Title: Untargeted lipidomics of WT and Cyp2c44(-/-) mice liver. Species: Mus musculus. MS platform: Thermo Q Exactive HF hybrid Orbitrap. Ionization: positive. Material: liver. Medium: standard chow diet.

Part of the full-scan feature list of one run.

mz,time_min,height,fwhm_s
764.5234,7.67,3.4e6,12
613.4451,7.67,3.1e6,4
627.4244,7.67,3.0e6,4
498.4872,7.67,2.9e6,4
612.5571,7.67,2.8e6,9
668.4086,7.67,2.7e6,3
611.4300,7.67,2.3e6,4
673.5028,7.67,2.3e6,4
568.5299,7.67,2.2e6,11
788.5785,7.67,2.1e6,4
746.5366,7.67,2.1e6,4
647.4857,7.67,1.9e6,3
661.4304,7.67,1.9e6,3
718.5633,7.67,1.8e6,4
730.5020,7.67,1.7e6,4
770.5346,7.67,1.6e6,10
627.4617,7.67,1.5e6,7
677.4282,7.67,1.5e6,3
688.5171,7.67,1.5e6,3
445.3668,7.67,1.3e6,12
295.1151,7.67,1.2e6,3
481.4609,7.67,1.1e6,3
205.6373,7.67,1.1e6,3
611.4664,7.67,1.1e6,3
397.1829,7.67,1.1e6,3
363.2893,7.67,9.4e5,6
575.4594,7.67,9.3e5,27
552.1959,7.68,9.3e6,4
780.5552,7.68,7.3e6,4
478.4247,7.68,5.4e6,4
846.5640,7.68,5.4e6,6
812.5448,7.68,4.7e6,6
603.4254,7.68,4.3e6,13
776.5248,7.68,3.6e6,10
784.5496,7.68,3.2e6,11
844.6051,7.68,2.7e6,12
880.6447,7.68,2.2e6,4
836.5840,7.68,1.9e6,8
650.5002,7.68,1.7e6,20
592.4930,7.68,1.7e6,6
